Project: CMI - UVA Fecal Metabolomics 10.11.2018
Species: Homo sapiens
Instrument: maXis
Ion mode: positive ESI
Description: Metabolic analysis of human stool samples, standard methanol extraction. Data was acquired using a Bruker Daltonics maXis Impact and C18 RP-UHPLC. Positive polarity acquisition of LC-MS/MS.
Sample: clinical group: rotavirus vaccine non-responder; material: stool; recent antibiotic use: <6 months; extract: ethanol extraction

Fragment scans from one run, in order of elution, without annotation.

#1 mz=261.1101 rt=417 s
81.0694	69
95.0850	182
108.0923	104
109.1018	84
131.0062	78
143.0685	95
149.1335	78
157.9892	95
159.0675	87
163.1072	92
163.1513	75
182.8377	121
198.0185	72
223.1471	113
245.2260	104
246.2315	127
250.8691	107
261.1080	999

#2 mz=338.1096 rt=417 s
128.9851	93
130.9999	87
149.0187	63
167.0107	91
168.9802	82
170.9994	73
185.0103	187
186.9822	105
188.9865	93
190.9997	76
203.0160	126
207.9612	91
209.0851	79
225.0439	90
239.0589	97
256.0565	63
335.1535	90
338.1112	999

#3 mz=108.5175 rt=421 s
77.9977	729
79.9970	190
84.9054	116
85.0078	169
85.0371	79
87.0019	465
88.0027	407
93.0008	211
94.0291	190
96.0065	185
97.0111	999
98.0108	322
105.0196	185
107.0168	180

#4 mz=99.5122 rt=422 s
78.9996	155
79.0513	115
79.0682	107
87.0037	113
88.0046	650
89.0007	265
97.0094	999
97.9548	79
98.0105	234

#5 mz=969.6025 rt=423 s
117.0898	24
179.0684	26
233.1793	22
259.0338	89
315.0964	229
316.1036	31
425.1732	23
443.1799	61
461.9162	22
471.1703	40
499.2428	74
527.2577	42
545.2483	70
601.3119	999
602.3130	241
603.3234	49
965.6414	21
967.6479	26

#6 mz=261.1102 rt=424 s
109.0687	161
134.0000	252
142.9586	187
151.1436	146
164.9740	126
167.9714	212
179.1737	146
179.9518	126
191.8648	192
201.1565	151
215.9710	187
217.0452	192
221.8857	161
236.8983	172
245.2218	166
252.8502	232
255.8986	237
261.1082	999

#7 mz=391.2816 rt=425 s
81.0338	95
84.9372	98
99.0430	87
118.9986	84
125.0951	121
131.0520	81
135.1167	139
138.9892	107
149.0183	113
165.0582	87
209.0119	72
223.0948	167
257.0466	87
291.1982	72
297.0671	81
303.2308	81
389.2672	72
391.2842	999

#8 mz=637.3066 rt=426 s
83.0517	250
99.0786	210
141.0917	206
147.1136	661
152.0068	193
169.1046	250
266.1191	219
274.8848	219
337.0248	543
337.1103	259
338.0280	302
361.2962	223
469.1273	206
547.3576	276
581.2526	653
583.2419	263
635.4029	267
637.3071	999

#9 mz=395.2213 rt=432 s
116.9855	331
156.9882	232
159.0016	197
173.0092	223
174.9899	708
177.0052	279
191.0232	220
203.0211	220
209.0848	188
313.1671	352
331.1788	605
332.1786	190
333.1861	188
349.1871	999
351.1826	298
367.1978	685
368.2061	185
369.1953	417

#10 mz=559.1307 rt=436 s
80.0530	56
83.9387	71
150.0655	52
175.0218	55
183.1039	51
195.0291	59
209.0197	63
209.1197	59
210.1154	58
223.0671	82
226.0435	82
227.0356	60
269.0019	127
357.0718	176
373.1053	66
405.3452	63
557.4019	344
559.1340	999

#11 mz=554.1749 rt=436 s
121.1008	371
191.0037	397
192.9810	250
207.0291	212
223.0650	969
225.0421	999
226.0410	307
227.0229	208
268.0017	447
281.0471	409
285.0101	439
287.0031	280
299.0733	431
355.0720	976
371.1048	526
373.0967	689
551.3194	390
551.4112	220

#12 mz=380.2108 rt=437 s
112.9891	293
130.9999	298
140.9865	413
142.9979	366
152.9952	258
153.0203	314
154.9613	260
157.0150	356
174.9916	450
176.9869	265
185.0104	835
189.0067	999
203.0220	248
337.1679	476
339.1817	728
341.1813	273
357.1932	924
358.1963	265
